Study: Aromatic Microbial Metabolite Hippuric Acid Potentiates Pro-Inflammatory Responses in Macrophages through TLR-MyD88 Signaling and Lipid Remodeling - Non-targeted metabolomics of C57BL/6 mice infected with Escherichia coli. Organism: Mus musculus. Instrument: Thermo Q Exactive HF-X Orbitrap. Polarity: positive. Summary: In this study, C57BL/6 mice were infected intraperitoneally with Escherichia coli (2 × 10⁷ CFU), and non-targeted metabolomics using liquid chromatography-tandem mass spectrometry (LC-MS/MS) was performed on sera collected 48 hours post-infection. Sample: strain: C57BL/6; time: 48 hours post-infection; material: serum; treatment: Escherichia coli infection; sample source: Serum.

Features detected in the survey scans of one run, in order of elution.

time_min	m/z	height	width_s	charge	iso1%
0.23	61.0400	2.3e6	14	-	-
0.29	194.0852	6.1e6	13	-	-
0.29	114.0918	5.4e6	21	-	-
0.35	149.1177	1.4e6	34	-	-
0.37	152.1286	2.0e6	6	-	-
0.46	118.0866	3.5e6	11	-	-
0.50	152.1286	2.1e6	36	-	-
0.52	135.1020	6.1e6	22	-	-
0.52	217.1077	2.8e6	228	-	-
0.58	141.1139	4.9e6	15	-	-
0.63	168.1236	5.0e6	8	-	-
0.71	114.0917	5.3e6	10	-	-
0.73	190.1080	3.3e6	14	-	-
0.77	168.1236	5.1e6	6	-	-
0.77	118.0866	3.7e6	21	-	-
0.77	104.1073	3.1e6	24	-	-
0.79	59.0608	1.3e6	18	-	-
0.81	61.0400	2.2e6	11	-	-
0.81	212.0903	2.9e5	14	-	-
0.86	135.1020	5.9e6	8	-	-
0.86	168.1236	5.4e6	10	-	-
0.86	114.0917	5.4e6	10	-	-
0.86	61.0400	2.3e6	11	-	-
0.88	194.0852	6.2e6	36	-	-
0.88	141.1139	5.2e6	8	-	-
0.88	88.0760	3.7e6	54	-	-
0.90	122.0816	1.8e6	45	-	-
1.02	114.0918	5.4e6	8	-	-
1.02	190.1080	3.2e6	14	-	-
1.09	135.1020	5.7e6	70	-	-
1.09	141.1139	5.0e6	24	-	-
1.09	212.0911	3.0e5	17	-	-
1.11	190.1080	3.1e6	16	-	-
1.13	61.0400	2.0e6	13	-	-
1.19	194.0852	6.4e6	23	-	-
1.21	576.5000	6.7e5	9	1	40
1.21	328.2005	5.7e5	7	3	57
1.21	578.5161	4.6e5	9	1	41
1.23	548.4687	4.1e5	8	-	-
1.23	552.5001	3.7e5	7	-	-
